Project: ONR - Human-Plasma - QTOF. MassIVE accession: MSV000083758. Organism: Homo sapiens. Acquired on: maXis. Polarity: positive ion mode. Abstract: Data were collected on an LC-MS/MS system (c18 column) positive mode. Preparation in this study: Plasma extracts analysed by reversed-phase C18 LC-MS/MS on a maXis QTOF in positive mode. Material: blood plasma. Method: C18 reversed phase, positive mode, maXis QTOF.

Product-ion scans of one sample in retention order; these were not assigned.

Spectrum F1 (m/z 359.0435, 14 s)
[112.896, 50],
[114.892, 43],
[120.003, 28],
[126.974, 79],
[132.003, 230],
[134.019, 44],
[144.983, 39],
[146.019, 138],
[160.032, 37],
[175.044, 44],
[189.062, 53],
[199.990, 329],
[204.024, 250],
[205.026, 26],
[226.006, 63],
[228.023, 29],
[243.031, 53],
[255.032, 185],
[257.048, 137],
[269.049, 999],
[270.052, 73],
[271.060, 46],
[283.026, 38],
[287.055, 53],
[301.039, 379],
[302.042, 37],
[315.053, 96],
[359.044, 651]

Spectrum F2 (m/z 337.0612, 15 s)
[80.949, 52],
[82.945, 37],
[96.922, 123],
[103.984, 38],
[132.003, 389],
[138.053, 86],
[146.018, 271],
[160.034, 112],
[162.050, 72],
[164.031, 73],
[164.926, 61],
[175.045, 194],
[178.009, 182],
[180.903, 44],
[189.062, 61],
[191.077, 37],
[203.077, 272],
[204.024, 613],
[217.057, 86],
[221.049, 78],
[221.090, 48],
[233.051, 146],
[235.067, 67],
[247.063, 83],
[261.046, 87],
[279.056, 637],
[280.061, 45],
[337.062, 999]

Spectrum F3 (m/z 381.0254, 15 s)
[80.948, 237],
[82.944, 132],
[96.922, 47],
[126.975, 65],
[135.003, 43],
[138.907, 49],
[140.905, 29],
[144.983, 28],
[150.013, 33],
[153.984, 30],
[162.047, 34],
[164.929, 233],
[171.996, 32],
[191.040, 77],
[196.864, 38],
[198.862, 68],
[199.991, 372],
[203.052, 999],
[204.056, 72],
[206.893, 29],
[207.013, 80],
[214.893, 36],
[255.033, 165],
[269.050, 63],
[323.019, 204],
[335.021, 37],
[337.034, 85],
[381.026, 275]

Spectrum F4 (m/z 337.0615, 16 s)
[103.984, 53],
[120.004, 27],
[132.003, 443],
[134.018, 51],
[138.052, 135],
[146.018, 374],
[160.035, 119],
[164.029, 54],
[175.045, 194],
[178.009, 196],
[182.042, 57],
[189.060, 61],
[190.008, 36],
[191.078, 26],
[203.043, 33],
[203.077, 320],
[204.024, 678],
[205.028, 36],
[217.056, 107],
[221.051, 111],
[221.086, 58],
[233.051, 190],
[235.066, 74],
[247.065, 91],
[261.046, 102],
[279.056, 773],
[280.059, 69],
[337.062, 999]

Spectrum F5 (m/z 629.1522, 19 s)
[160.059, 15],
[204.023, 19],
[247.065, 14],
[279.057, 21],
[293.095, 19],
[315.079, 126],
[316.084, 13],
[331.044, 21],
[337.062, 999],
[338.065, 127],
[339.068, 26],
[353.032, 11]

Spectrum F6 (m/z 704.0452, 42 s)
[80.948, 53],
[602.017, 124],
[644.008, 999],
[645.011, 181]

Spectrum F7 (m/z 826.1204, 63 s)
[146.062, 27],
[188.071, 313],
[189.074, 34],
[205.096, 117],
[206.100, 24],
[249.059, 40],
[622.028, 999],
[623.034, 153],
[624.034, 36],
[644.001, 26]

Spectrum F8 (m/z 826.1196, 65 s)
[146.060, 26],
[188.071, 394],
[189.075, 54],
[205.097, 142],
[206.101, 16],
[249.062, 25],
[477.980, 11],
[539.999, 17],
[622.029, 999],
[623.033, 148],
[624.027, 35]

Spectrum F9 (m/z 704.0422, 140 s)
[602.034, 46],
[644.010, 999],
[645.013, 144],
[646.018, 49]

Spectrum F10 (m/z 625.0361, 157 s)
[331.953, 14],
[351.960, 11],
[393.971, 24],
[413.977, 14],
[415.972, 16],
[455.987, 22],
[475.996, 23],
[477.990, 41],
[540.006, 112],
[541.009, 13],
[558.018, 42],
[622.029, 999],
[623.032, 180]

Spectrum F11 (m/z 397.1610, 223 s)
[361.182, 122],
[395.212, 34],
[397.160, 999]

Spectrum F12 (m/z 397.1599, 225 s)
[115.960, 44],
[234.143, 48],
[361.190, 43],
[397.161, 999]

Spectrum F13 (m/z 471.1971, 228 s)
[108.040, 19],
[145.043, 11],
[156.075, 24],
[254.104, 17],
[285.123, 12],
[311.081, 12],
[435.219, 89],
[436.222, 18],
[468.264, 13],
[471.197, 999]

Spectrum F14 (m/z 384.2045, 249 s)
[303.184, 120],
[384.205, 999]

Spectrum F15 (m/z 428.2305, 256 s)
[133.085, 46],
[174.576, 58],
[425.726, 79],
[428.229, 999]

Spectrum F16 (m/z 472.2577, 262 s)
[133.085, 26],
[142.938, 38],
[469.249, 29],
[472.257, 999]

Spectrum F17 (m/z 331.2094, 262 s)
[163.086, 78],
[213.106, 68],
[216.124, 48],
[241.096, 195],
[268.097, 63],
[283.107, 108],
[285.124, 79],
[329.193, 340],
[331.210, 999]

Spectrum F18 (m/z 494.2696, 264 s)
[89.060, 25],
[133.086, 22],
[300.190, 21],
[315.156, 20],
[491.160, 96],
[491.264, 22],
[491.764, 31],
[492.294, 58],
[494.271, 999]

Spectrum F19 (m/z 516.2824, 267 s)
[80.945, 17],
[133.086, 29],
[333.065, 44],
[513.277, 59],
[514.276, 23],
[516.284, 999]

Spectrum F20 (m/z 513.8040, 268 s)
[133.086, 999]

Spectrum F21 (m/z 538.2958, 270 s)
[250.182, 44],
[345.246, 47],
[363.253, 164],
[364.251, 50],
[538.297, 999]

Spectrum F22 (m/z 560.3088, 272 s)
[196.087, 20],
[199.023, 26],
[387.213, 132],
[557.301, 21],
[560.311, 999]

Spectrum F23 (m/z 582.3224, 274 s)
[89.061, 22],
[133.086, 24],
[166.092, 19],
[579.297, 17],
[579.807, 16],
[580.325, 17],
[582.322, 999]

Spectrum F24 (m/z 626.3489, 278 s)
[290.925, 10],
[329.960, 13],
[331.951, 17],
[393.977, 13],
[394.973, 27],
[416.958, 11],
[455.998, 10],
[456.986, 13],
[458.988, 13],
[476.998, 18],
[477.992, 31],
[478.989, 27],
[540.008, 19],
[541.011, 104],
[542.004, 25],
[559.025, 38],
[622.026, 54],
[623.032, 999],
[624.034, 245],
[626.348, 81]

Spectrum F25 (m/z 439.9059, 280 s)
[140.068, 70],
[253.145, 63],
[274.217, 758],
[275.219, 193],
[276.221, 63],
[438.213, 59],
[438.285, 999],
[439.901, 54]

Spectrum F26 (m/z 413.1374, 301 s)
[95.085, 21],
[111.042, 31],
[133.100, 28],
[142.938, 999],
[143.939, 21],
[144.936, 85],
[145.102, 39],
[146.103, 27],
[147.118, 31],
[157.105, 31],
[159.120, 40],
[169.101, 26],
[171.116, 40],
[175.110, 21],
[185.133, 21],
[189.123, 29],
[197.132, 136],
[198.135, 21],
[199.147, 26],
[213.164, 79],
[253.194, 159],
[254.195, 42],
[271.202, 55],
[272.209, 20]

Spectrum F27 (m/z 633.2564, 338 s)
[239.117, 52],
[255.113, 120],
[285.124, 56],
[286.133, 88],
[299.139, 999],
[300.147, 202],
[301.120, 120],
[327.139, 91],
[369.150, 57],
[399.162, 82],
[427.150, 133],
[428.156, 117],
[429.165, 174],
[454.266, 372],
[455.268, 136],
[472.271, 542],
[473.274, 109],
[552.229, 596],
[553.240, 150],
[554.226, 74],
[570.242, 336],
[571.242, 127],
[574.219, 122],
[596.191, 202],
[597.196, 57],
[602.211, 116],
[614.202, 206],
[633.260, 555]

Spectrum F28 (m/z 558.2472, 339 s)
[142.938, 999],
[144.934, 53],
[160.948, 124],
[197.080, 49],
[438.297, 366],
[439.300, 224],
[460.282, 214],
[556.296, 61]

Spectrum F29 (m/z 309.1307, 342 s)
[183.069, 100],
[201.081, 108],
[219.091, 67],
[237.102, 209],
[309.131, 999]

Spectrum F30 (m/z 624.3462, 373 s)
[255.211, 159],
[256.215, 30],
[273.222, 35],
[331.955, 13],
[351.960, 10],
[393.970, 25],
[413.978, 16],
[415.973, 18],
[449.253, 26],
[455.988, 26],
[475.994, 26],
[477.989, 42],
[540.006, 110],
[541.010, 15],
[558.017, 38],
[622.029, 999]

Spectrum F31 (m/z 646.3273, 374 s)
[179.065, 22],
[180.072, 15],
[199.020, 19],
[255.212, 11],
[451.281, 153],
[452.289, 22],
[469.293, 999],
[470.297, 327],
[471.300, 46],
[511.301, 40],
[512.303, 12],
[644.012, 19],
[646.328, 100]

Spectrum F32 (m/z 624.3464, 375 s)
[255.211, 43],
[273.222, 14],
[331.954, 14],
[351.960, 11],
[393.971, 27],
[413.979, 21],
[415.972, 15],
[455.987, 25],
[475.994, 25],
[477.989, 50],
[540.007, 130],
[541.010, 14],
[558.018, 40],
[622.029, 999]

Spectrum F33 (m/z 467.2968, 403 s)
[292.189, 53],
[309.131, 56],
[465.277, 162],
[467.298, 999]

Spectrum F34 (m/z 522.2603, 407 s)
[120.965, 88],
[133.103, 58],
[176.987, 44],
[195.002, 180],
[203.181, 56],
[354.283, 61],
[361.272, 43],
[385.272, 146],
[401.269, 63],
[461.202, 175],
[462.194, 44],
[463.216, 98],
[481.235, 999],
[482.236, 178],
[522.255, 91]

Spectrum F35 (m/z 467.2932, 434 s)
[140.068, 48],
[179.071, 45],
[385.298, 54],
[467.297, 999]

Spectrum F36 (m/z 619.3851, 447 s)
[125.992, 48],
[269.936, 55],
[287.946, 29],
[289.943, 104],
[291.940, 46],
[292.926, 36],
[309.949, 36],
[311.948, 31],
[329.961, 41],
[331.954, 114],
[333.947, 44],
[349.961, 36],
[351.962, 101],
[353.954, 47],
[373.969, 33],
[391.974, 41],
[393.970, 240],
[395.969, 44],
[413.977, 139],
[415.974, 147],
[455.989, 205],
[457.984, 73],
[475.992, 204],
[477.991, 342],
[540.006, 999],
[541.006, 60],
[558.018, 326],
[617.372, 39]

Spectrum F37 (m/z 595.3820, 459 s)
[262.929, 38],
[353.265, 113],
[595.382, 999]

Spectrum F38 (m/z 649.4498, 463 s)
[140.069, 43],
[646.399, 28],
[647.368, 33],
[649.451, 999]

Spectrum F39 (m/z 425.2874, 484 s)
[80.946, 41],
[95.088, 34],
[123.044, 28],
[139.001, 40],
[207.061, 30],
[281.138, 128],
[311.297, 61],
[339.223, 39],
[355.218, 31],
[365.195, 278],
[366.197, 82],
[425.287, 999]

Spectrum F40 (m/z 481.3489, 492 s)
[123.118, 43],
[321.242, 58],
[337.233, 61],
[339.250, 666],
[340.252, 134],
[406.341, 35],
[479.335, 44],
[481.352, 999]

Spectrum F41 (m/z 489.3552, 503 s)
[80.947, 48],
[263.043, 69],
[319.113, 95],
[375.171, 71],
[376.178, 42],
[451.299, 110],
[452.311, 43],
[487.329, 76],
[487.362, 49],
[489.354, 999]

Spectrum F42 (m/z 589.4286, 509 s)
[519.264, 55],
[553.341, 33],
[587.549, 476],
[589.429, 999]

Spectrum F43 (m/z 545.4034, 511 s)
[371.252, 31],
[485.253, 34],
[507.304, 35],
[543.396, 37],
[545.403, 999]

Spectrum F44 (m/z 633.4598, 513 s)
[343.222, 214],
[344.216, 66],
[345.236, 121],
[631.448, 55],
[633.455, 999]

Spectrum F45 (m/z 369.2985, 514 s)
[181.083, 61],
[369.297, 999]

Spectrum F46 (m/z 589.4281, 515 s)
[111.045, 62],
[345.232, 54],
[587.548, 999],
[589.429, 930]

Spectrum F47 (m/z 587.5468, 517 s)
[82.946, 45],
[387.247, 40],
[585.405, 51],
[587.550, 999]

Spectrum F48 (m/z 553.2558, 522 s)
[80.950, 14],
[128.954, 13],
[175.031, 9],
[298.347, 22],
[419.185, 47],
[420.189, 26],
[550.628, 539],
[551.632, 262],
[553.255, 999]

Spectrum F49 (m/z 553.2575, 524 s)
[298.354, 31],
[299.348, 23],
[361.234, 63],
[419.181, 69],
[420.184, 24],
[550.630, 999],
[551.350, 27],
[551.570, 18],
[551.631, 494],
[553.254, 559]

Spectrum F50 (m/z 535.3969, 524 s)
[107.087, 50],
[119.084, 51],
[261.184, 43],
[339.249, 999],
[340.255, 218],
[362.237, 64],
[373.277, 57],
[467.392, 54],
[532.367, 62],
[533.316, 81],
[533.389, 45],
[535.401, 346]

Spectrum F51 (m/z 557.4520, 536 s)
[301.211, 999],
[302.215, 193],
[303.218, 13]
